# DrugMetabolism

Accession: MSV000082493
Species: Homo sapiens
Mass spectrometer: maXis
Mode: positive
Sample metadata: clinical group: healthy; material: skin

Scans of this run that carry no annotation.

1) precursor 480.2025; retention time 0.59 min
top [above 70% of base peak]:
166.0841
mid [10-30%]:
120.0769 337.1060
low [below 10%]:
149.0561 169.0438 248.0589 315.1062 317.2004 337.0700 424.0749

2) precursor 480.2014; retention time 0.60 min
top [above 70% of base peak]:
166.0833
mid [10-30%]:
120.0763 167.0881 337.1024
low [below 10%]:
149.0571 157.0440 166.0481 199.0468 301.1071 375.1651

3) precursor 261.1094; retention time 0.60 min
top [above 70% of base peak]:
261.1094
mid [10-30%]:
191.0358
low [below 10%]:
128.1137 145.0971 169.9339 196.1308 197.0467 198.1508 227.0971 236.9768

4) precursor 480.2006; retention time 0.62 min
top [above 70% of base peak]:
166.0840
high [30-70%]:
120.0780
mid [10-30%]:
337.1024
low [below 10%]:
131.0417 157.0477 167.0884 168.1068 169.0855 388.4390 390.8036

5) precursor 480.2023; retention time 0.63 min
top [above 70% of base peak]:
166.0845
mid [10-30%]:
120.0763 337.1095
low [below 10%]:
167.0870 207.0755 243.0934 283.0811 338.1061 351.9893 387.4497

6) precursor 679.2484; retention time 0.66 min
top [above 70% of base peak]:
365.1379
high [30-70%]:
337.1070
mid [10-30%]:
338.1075 366.1380
low [below 10%]:
116.0718 164.9173 367.1321 481.1390 622.0381 622.9294

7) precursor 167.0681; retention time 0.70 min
top [above 70% of base peak]:
120.0774
mid [10-30%]:
121.0801 167.0684
low [below 10%]:
100.9850 127.0205 131.0455 132.0453

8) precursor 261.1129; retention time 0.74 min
top [above 70% of base peak]:
261.1113
mid [10-30%]:
118.9560 148.9515
low [below 10%]:
86.0910 147.0425 164.9175 165.0893 200.0503 211.0582 237.0007

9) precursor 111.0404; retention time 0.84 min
top [above 70% of base peak]:
111.0407
mid [10-30%]:
105.0092
low [below 10%]:
87.0012 88.9483 93.0216 96.0068 97.0009 99.0075

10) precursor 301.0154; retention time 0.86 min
top [above 70% of base peak]:
221.0572
mid [10-30%]:
157.0852 162.0840 166.0446 167.0455 186.0875 219.0524 222.0654 223.0567 301.0155

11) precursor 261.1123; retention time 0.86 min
top [above 70% of base peak]:
261.1100
low [below 10%]:
142.9428 190.9350 199.0004 204.0102 209.0743 223.0848 242.1459 242.1753 243.1316

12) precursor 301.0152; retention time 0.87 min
top [above 70% of base peak]:
221.0567
mid [10-30%]:
157.0811 169.0499 186.0889 222.0596 223.0617 301.0137
low [below 10%]:
185.0791 204.0235 291.1350

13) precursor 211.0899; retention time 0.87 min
top [above 70% of base peak]:
149.0576
high [30-70%]:
105.0294
mid [10-30%]:
211.0898
low [below 10%]:
83.0407 150.0597 151.0488 186.9939 194.0880 195.1303 202.0364

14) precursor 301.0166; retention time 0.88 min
top [above 70% of base peak]:
221.0560
mid [10-30%]:
185.0822 186.0926 222.0614 223.0538 301.0131
low [below 10%]:
157.0842 169.0564 187.0921 197.0315

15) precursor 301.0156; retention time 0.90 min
top [above 70% of base peak]:
221.0582
mid [10-30%]:
186.0864 222.0613 223.0584 301.0151
low [below 10%]:
162.0656 185.0794 204.0318 224.0536 299.1063

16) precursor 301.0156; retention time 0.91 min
top [above 70% of base peak]:
221.0564
mid [10-30%]:
185.0824 186.0888 222.0593 223.0564 301.0191
low [below 10%]:
89.0188 157.0828 204.0278 204.0596

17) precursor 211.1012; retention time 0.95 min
top [above 70% of base peak]:
149.0570
mid [10-30%]:
105.0296
low [below 10%]:
116.0696 133.0876 139.0411 151.0364 152.9856 177.0027 187.0018 195.1218

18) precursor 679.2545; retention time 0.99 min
top [above 70% of base peak]:
365.1373
high [30-70%]:
337.1046
mid [10-30%]:
338.1107 366.1397
low [below 10%]:
223.0556 245.1003 337.0459 436.8888 440.9395 584.8745

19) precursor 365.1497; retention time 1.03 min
top [above 70% of base peak]:
233.0775
mid [10-30%]:
164.9270 175.0919 209.1443 219.0585 221.0605 243.1010 261.1192 303.1168 347.1155

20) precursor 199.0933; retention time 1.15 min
top [above 70% of base peak]:
199.0946
mid [10-30%]:
158.9593 174.9720 176.9701 181.0180
low [below 10%]:
128.9450 177.9574 182.0882 185.1195 192.9697

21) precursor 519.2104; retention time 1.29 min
top [above 70% of base peak]:
205.0941
high [30-70%]:
188.0692 337.1090
mid [10-30%]:
189.0726 206.0949 427.0743
low [below 10%]:
272.0021 346.9456 416.0369 417.8635

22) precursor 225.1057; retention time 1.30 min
top [above 70% of base peak]:
225.1096
mid [10-30%]:
189.0896 207.0724 209.0764
low [below 10%]:
106.0313 111.9817 172.0228 180.0648 181.9544 184.9165

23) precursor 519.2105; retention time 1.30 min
top [above 70% of base peak]:
205.0928
high [30-70%]:
188.0727 337.1035
mid [10-30%]:
189.0718 233.0811 417.0876
low [below 10%]:
303.1529 329.0031 383.9838 415.6885

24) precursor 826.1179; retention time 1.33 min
top [above 70% of base peak]:
622.0292
mid [10-30%]:
205.0949 206.1013 623.0369
low [below 10%]:
188.0800 393.0925 441.0187 531.9450 637.0129 644.0164

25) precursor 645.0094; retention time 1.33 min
top [above 70% of base peak]:
149.0569 337.1103 645.0162
high [30-70%]:
132.0779 175.0387 347.0421 357.9269 434.0234 451.0274 453.0057

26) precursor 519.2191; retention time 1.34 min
top [above 70% of base peak]:
205.0993
high [30-70%]:
188.0691 337.1070
mid [10-30%]:
206.1040 337.0688 376.9455
low [below 10%]:
115.0380 146.0424 336.1345 406.0434

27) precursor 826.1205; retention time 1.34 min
top [above 70% of base peak]:
622.0304
high [30-70%]:
623.0254
mid [10-30%]:
188.0701 205.0936
low [below 10%]:
205.1158 468.7501 492.5741 525.1301 572.3335 651.1186

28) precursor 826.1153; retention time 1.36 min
top [above 70% of base peak]:
622.0264
mid [10-30%]:
188.0688 205.0943 623.0263
low [below 10%]:
159.0937 207.0661 464.9890 552.4985 621.9523 779.2117

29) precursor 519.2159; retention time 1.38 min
top [above 70% of base peak]:
205.0958
high [30-70%]:
188.0682 206.0974 337.1045
mid [10-30%]:
189.0767
low [below 10%]:
142.9375 204.9191 415.0056 426.9707 433.0268

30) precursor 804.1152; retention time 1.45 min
top [above 70% of base peak]:
183.0978
mid [10-30%]:
447.8333 476.9381
low [below 10%]:
337.1053 351.0044 465.0805 541.6876 606.8362 633.2689 650.9731

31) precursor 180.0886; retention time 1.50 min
top [above 70% of base peak]:
180.0906
high [30-70%]:
171.0831
mid [10-30%]:
152.0805
low [below 10%]:
124.1675 135.0542 141.0861 144.0587 156.9901 163.0747 167.0166

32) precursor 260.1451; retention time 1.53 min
top [above 70% of base peak]:
180.0878
high [30-70%]:
86.0907 132.1002 143.1008 171.0845
mid [10-30%]:
125.0952 198.1131 199.0755 244.1265 244.1532

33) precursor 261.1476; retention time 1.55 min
top [above 70% of base peak]:
180.0891
high [30-70%]:
86.0928 132.1001
mid [10-30%]:
143.0950 171.0840 190.9585 217.0738
low [below 10%]:
130.0454 195.0210 204.9875

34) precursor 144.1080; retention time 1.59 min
top [above 70% of base peak]:
125.0930
high [30-70%]:
85.0609 107.0837
mid [10-30%]:
83.0794 97.0952 108.0846 122.0129 126.0967 144.1080
low [below 10%]:
132.0528

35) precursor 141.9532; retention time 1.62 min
top [above 70% of base peak]:
107.0833 118.0424 125.0906
high [30-70%]:
85.0610 97.0991
mid [10-30%]:
97.0716 97.9893 111.9449 127.0500 130.0518

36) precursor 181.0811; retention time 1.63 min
top [above 70% of base peak]:
181.0808
mid [10-30%]:
112.9496 113.9607 125.0525 137.0793 159.9651 161.0633 162.9812 164.0773 171.0231

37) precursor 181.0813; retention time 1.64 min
top [above 70% of base peak]:
181.0786
mid [10-30%]:
119.0867 125.0543 134.0927 136.0727 141.9541 141.9757 146.9837 148.0539 159.9703

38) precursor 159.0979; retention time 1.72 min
top [above 70% of base peak]:
141.0883
high [30-70%]:
97.0607
mid [10-30%]:
106.9894 112.0764 124.9983
low [below 10%]:
115.0358 128.9443 140.0392 140.9877 146.9489

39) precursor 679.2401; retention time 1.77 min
top [above 70% of base peak]:
365.1367
mid [10-30%]:
337.1043 338.1083 366.1372
low [below 10%]:
242.0201 329.0924 336.0482 339.1100 566.1569 588.4686

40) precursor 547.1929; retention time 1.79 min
top [above 70% of base peak]:
337.1067
mid [10-30%]:
233.0802 338.1067
low [below 10%]:
233.0351 289.0360 339.1138 343.0893 398.1433 441.1282 493.9987

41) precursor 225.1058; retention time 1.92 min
top [above 70% of base peak]:
225.1083
low [below 10%]:
84.9546 141.0888 148.0113 151.0385 159.9660 177.0322 181.0765 185.0056 189.0761

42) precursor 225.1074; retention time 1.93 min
top [above 70% of base peak]:
225.1097
mid [10-30%]:
105.0295 155.0734
low [below 10%]:
139.0715 141.0842 183.0683 205.0030 207.1384 215.0177 221.8996

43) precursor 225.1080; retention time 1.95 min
top [above 70% of base peak]:
225.1092
mid [10-30%]:
126.0485
low [below 10%]:
133.0620 159.9670 165.1243 166.0849 179.1474 180.0545 194.0664 206.0816

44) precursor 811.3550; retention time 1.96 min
top [above 70% of base peak]:
811.3593
mid [10-30%]:
603.4448 665.2816
low [below 10%]:
210.9800 467.0009 468.9952 515.6081 573.5436 603.9427 653.7253

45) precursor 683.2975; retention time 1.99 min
top [above 70% of base peak]:
365.1352 366.1390 683.2942
high [30-70%]:
337.1039 338.1051
mid [10-30%]:
194.0416 272.0956 325.1042 361.0226 524.5629

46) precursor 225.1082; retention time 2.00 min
top [above 70% of base peak]:
225.1094
mid [10-30%]:
207.0973
low [below 10%]:
139.0330 149.1110 159.9687 168.0685 169.0972 171.0851 209.1505 215.0643

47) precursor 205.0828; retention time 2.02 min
top [above 70% of base peak]:
205.0859
mid [10-30%]:
147.0407
low [below 10%]:
81.0277 105.0290 148.0479 172.0410 173.0402 192.0613 196.0378

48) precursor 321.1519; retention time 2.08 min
top [above 70% of base peak]:
321.1514
high [30-70%]:
303.1423
low [below 10%]:
128.1054 139.0316 206.9922 233.0766 244.0663 262.0721 304.1418 304.2161

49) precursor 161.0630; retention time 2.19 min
top [above 70% of base peak]:
161.0617
mid [10-30%]:
126.0430 139.0511
low [below 10%]:
79.0135 97.0620 125.0530 129.0304 138.0414 147.0444 148.0574

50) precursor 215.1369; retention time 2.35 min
top [above 70% of base peak]:
215.1340
mid [10-30%]:
155.1030 173.1078 198.1464
low [below 10%]:
85.0340 87.0391 101.0578 130.0617 137.0815 211.0553

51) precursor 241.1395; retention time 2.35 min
top [above 70% of base peak]:
241.1405
low [below 10%]:
85.0235 95.0444 105.0363 142.0983 146.0480 181.0837 181.1164 205.1227 207.1448

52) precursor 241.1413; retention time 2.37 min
top [above 70% of base peak]:
241.1405
mid [10-30%]:
126.0514
low [below 10%]:
127.0577 132.0972 153.0967 158.0509 163.0674 164.0796 197.1283 223.1039

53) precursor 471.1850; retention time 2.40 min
top [above 70% of base peak]:
471.1845
mid [10-30%]:
191.0645 243.0868 283.1513
low [below 10%]:
209.0805 233.0780 259.0812 282.1381 283.1170 469.2110

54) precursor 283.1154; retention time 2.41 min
top [above 70% of base peak]:
283.1168
high [30-70%]:
265.1389 281.1389
mid [10-30%]:
123.0807 261.0352 268.0714
low [below 10%]:
182.0490 187.0944 191.0231 223.1038

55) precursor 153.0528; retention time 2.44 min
top [above 70% of base peak]:
153.0517
high [30-70%]:
93.0294 125.0563
mid [10-30%]:
111.0401
low [below 10%]:
93.0637 110.0313 125.0924 135.0779 139.0513 146.9966

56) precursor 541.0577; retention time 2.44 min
top [above 70% of base peak]:
271.0302
high [30-70%]:
156.0091 479.2456
mid [10-30%]:
181.0466 272.0296 273.0311 281.1344 283.1528
low [below 10%]:
271.1163 539.1713

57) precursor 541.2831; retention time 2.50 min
top [above 70% of base peak]:
541.2835
high [30-70%]:
337.1049
mid [10-30%]:
225.1087 249.1111 283.1501 338.1063 523.2760 539.1882
low [below 10%]:
181.0482 524.2775

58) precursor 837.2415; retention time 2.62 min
top [above 70% of base peak]:
285.0208
high [30-70%]:
287.0182
mid [10-30%]:
156.0101
low [below 10%]:
249.1104 267.1238 286.0231 288.0210

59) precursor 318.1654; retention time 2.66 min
top [above 70% of base peak]:
318.1646
high [30-70%]:
151.0371 177.0515 270.2087
mid [10-30%]:
149.0611 150.0617 265.1549 273.1092 301.1085 316.1552

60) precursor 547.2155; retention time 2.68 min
top [above 70% of base peak]:
547.2160
high [30-70%]:
337.1040
low [below 10%]:
233.0804 307.1564 308.1565 309.1639 338.0961 403.1747 474.1517 545.1943

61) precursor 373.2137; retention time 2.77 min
top [above 70% of base peak]:
89.0564 144.0757 166.0891
high [30-70%]:
133.0805 149.0597
mid [10-30%]:
177.1087 188.1019 210.1196 232.1260 371.1769

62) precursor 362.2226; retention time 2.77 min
top [above 70% of base peak]:
89.0557
high [30-70%]:
124.0762 133.0835
mid [10-30%]:
80.0496 102.0633 115.0672 146.0881 163.0736 177.1099 360.1727

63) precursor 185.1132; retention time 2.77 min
top [above 70% of base peak]:
185.1109
mid [10-30%]:
167.1107
low [below 10%]:
75.0213 105.0309 123.1112 126.0981 136.9523 159.0778 160.0696 163.1115

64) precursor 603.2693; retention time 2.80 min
top [above 70% of base peak]:
415.1644
mid [10-30%]:
245.0692 263.0793 416.1681
low [below 10%]:
227.0581 417.1689 433.1745

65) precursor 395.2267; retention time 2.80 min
top [above 70% of base peak]:
89.0554 166.0879 211.0926 393.1900
high [30-70%]:
133.0829 144.0783 177.1107
mid [10-30%]:
188.1056 221.1346 393.1541

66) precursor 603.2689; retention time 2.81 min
top [above 70% of base peak]:
415.1653
mid [10-30%]:
263.0801 416.1673
low [below 10%]:
227.0574 245.0709 417.1660 433.1747

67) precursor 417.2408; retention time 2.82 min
top [above 70% of base peak]:
89.0555
high [30-70%]:
133.0830 144.0737 166.0878 177.1105 188.1037
mid [10-30%]:
167.0696 210.1164 263.0811 415.1663

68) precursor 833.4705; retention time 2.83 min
top [above 70% of base peak]:
833.4687
mid [10-30%]:
831.2285
low [below 10%]:
151.0369 165.0888 171.1036 203.1035 313.0913 499.1988 764.0562 831.4762

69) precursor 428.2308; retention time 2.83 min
top [above 70% of base peak]:
428.2314
low [below 10%]:
89.0546 102.0648 133.0840 177.1104 188.1026 233.0754 417.2400 425.7299 426.2323

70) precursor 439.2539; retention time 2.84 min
top [above 70% of base peak]:
89.0554 133.0831 144.0749
high [30-70%]:
166.0884 177.1107 188.1033 221.1382
mid [10-30%]:
210.1153 232.1267 437.2480

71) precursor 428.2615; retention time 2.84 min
top [above 70% of base peak]:
133.0827
high [30-70%]:
89.0555 177.1105
mid [10-30%]:
102.0647 124.0784 146.0907 155.0958 199.1232 221.1403
low [below 10%]:
426.2289

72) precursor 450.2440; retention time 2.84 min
top [above 70% of base peak]:
450.2439
low [below 10%]:
89.0549 144.0727 177.1119 188.1020 210.1143 249.1071 439.7504 447.2345 447.7391

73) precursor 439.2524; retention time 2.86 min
top [above 70% of base peak]:
89.0550 133.0845 166.0887 188.1000 437.2529
high [30-70%]:
144.0755 177.1114 437.2099
mid [10-30%]:
210.1156 232.1234

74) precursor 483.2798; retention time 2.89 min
top [above 70% of base peak]:
89.0556 133.0837 166.0879
high [30-70%]:
144.0762 177.1098 188.1022 210.1172 221.1387 232.1287
mid [10-30%]:
481.2771

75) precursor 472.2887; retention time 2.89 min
top [above 70% of base peak]:
133.0830
high [30-70%]:
89.0560 177.1111
mid [10-30%]:
102.0648 124.0777 146.0918 155.0980 199.1241 221.1387 469.7471

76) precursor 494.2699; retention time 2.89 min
top [above 70% of base peak]:
494.2704
mid [10-30%]:
151.0366
low [below 10%]:
133.0840 185.0777 283.1532 295.0826 313.0863 483.2829 491.2625 491.7625

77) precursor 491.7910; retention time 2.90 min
top [above 70% of base peak]:
89.0553 133.0858 283.1543 483.2799
high [30-70%]:
144.0740 177.1142 188.1022 210.1150 265.1664 484.2904

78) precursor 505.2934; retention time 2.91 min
top [above 70% of base peak]:
89.0553 133.0826 166.0886
high [30-70%]:
144.0741 177.1109 188.1013 210.1150 232.1293
mid [10-30%]:
254.1424 505.2921

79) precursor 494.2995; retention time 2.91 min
top [above 70% of base peak]:
89.0551 133.0828
high [30-70%]:
155.0984 177.1112
mid [10-30%]:
80.0507 124.0779 146.0916 151.0350 199.1229 221.1373

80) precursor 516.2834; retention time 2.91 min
top [above 70% of base peak]:
516.2834
low [below 10%]:
89.0563 133.0835 166.0869 188.1043 505.2905 505.7909 513.2747 513.7787 514.3103

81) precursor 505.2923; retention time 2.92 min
top [above 70% of base peak]:
295.0483 313.0602
high [30-70%]:
89.0563 133.0806 144.0744 166.0848 188.1018 459.1362
mid [10-30%]:
221.1360 285.0608

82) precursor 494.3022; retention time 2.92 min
top [above 70% of base peak]:
133.0840
high [30-70%]:
89.0549 155.0972 177.1102 285.0655 301.0933 303.0296
mid [10-30%]:
102.0635 124.0782 319.1006

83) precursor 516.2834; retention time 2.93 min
top [above 70% of base peak]:
516.2817
mid [10-30%]:
89.0559 133.0838 177.1091
low [below 10%]:
155.0967 199.1247 221.1374 233.0784 307.1514 513.2736

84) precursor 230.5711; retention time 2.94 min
top [above 70% of base peak]:
105.0292
high [30-70%]:
179.0004 197.0092 215.0226
mid [10-30%]:
149.0574 150.0596 163.0268 181.0370 207.0534 225.0631

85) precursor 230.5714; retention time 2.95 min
top [above 70% of base peak]:
105.0295
high [30-70%]:
215.0227
mid [10-30%]:
149.0591 160.9856 163.0254 179.0008 181.0381 197.0112 207.0543 225.0625

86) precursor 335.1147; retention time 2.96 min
top [above 70% of base peak]:
230.0688
low [below 10%]:
105.0298 149.0565 207.0505 231.0705 267.0560 285.0636

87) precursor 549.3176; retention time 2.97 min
top [above 70% of base peak]:
337.1048
mid [10-30%]:
233.0781 338.1075
low [below 10%]:
89.0555 133.0828 166.0882 177.1085 210.1164 336.1854 339.1085

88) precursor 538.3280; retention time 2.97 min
top [above 70% of base peak]:
89.0545 133.0838
high [30-70%]:
155.0981 177.1101 199.1244 230.0679
mid [10-30%]:
102.0625 111.0688 221.1388 536.2652

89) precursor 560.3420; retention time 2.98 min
top [above 70% of base peak]:
89.0562 337.1050
high [30-70%]:
133.0827 177.1109 221.1374 351.1764
mid [10-30%]:
87.0399 124.0772 235.0931 243.1505

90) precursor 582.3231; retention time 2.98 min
top [above 70% of base peak]:
582.3225
mid [10-30%]:
89.0545 133.0823 177.1114 579.3154
low [below 10%]:
124.0776 144.0732 221.1384 243.1492 579.8140

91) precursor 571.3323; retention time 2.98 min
top [above 70% of base peak]:
89.0554 133.0839 365.1345
high [30-70%]:
144.0735 177.1120 188.1010 210.1174 232.1266 569.3105 571.3334

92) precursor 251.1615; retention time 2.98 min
top [above 70% of base peak]:
251.1600
mid [10-30%]:
128.0184 181.0498 233.1484 247.0768
low [below 10%]:
99.0389 109.0976 157.1053 194.0773 231.0582

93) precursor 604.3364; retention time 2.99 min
top [above 70% of base peak]:
604.3366
low [below 10%]:
89.0545 133.0837 188.1025 210.1164 365.1364 593.8449 601.3275 601.8474 602.3618

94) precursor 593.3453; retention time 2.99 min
top [above 70% of base peak]:
89.0551 133.0837 177.1089
high [30-70%]:
144.0744 166.0878 188.1036 210.1133 232.1285 337.1076 590.3096

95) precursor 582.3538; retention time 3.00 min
top [above 70% of base peak]:
89.0553 133.0842 177.1115
high [30-70%]:
155.0971 221.1370
mid [10-30%]:
146.0930 199.1266 267.1570 268.0820 337.1053

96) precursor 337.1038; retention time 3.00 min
top [above 70% of base peak]:
337.1053
high [30-70%]:
335.1818
low [below 10%]:
127.0721 181.0504 184.1279 197.1082 212.0323 237.1179 325.0591 335.1359

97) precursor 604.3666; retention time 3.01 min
top [above 70% of base peak]:
133.0824 177.1110
high [30-70%]:
89.0554 221.1399
mid [10-30%]:
102.0613 124.0777 175.0980 199.1249 277.1052 365.1352

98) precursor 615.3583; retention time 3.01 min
top [above 70% of base peak]:
89.0540 133.0832 232.1305
high [30-70%]:
144.0712 166.0869 188.1021 210.1169 221.1386 254.1462 611.8251

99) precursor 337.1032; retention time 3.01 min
top [above 70% of base peak]:
337.1042
mid [10-30%]:
335.1826
low [below 10%]:
118.0260 125.0875 137.0968 239.1049 298.1380 317.1918 318.1221 332.1629

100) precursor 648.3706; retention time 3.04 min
top [above 70% of base peak]:
337.1059
high [30-70%]:
648.3635
mid [10-30%]:
89.0555 133.0833 155.0972 177.1108 221.1369 338.1120
low [below 10%]:
199.1217 645.8846
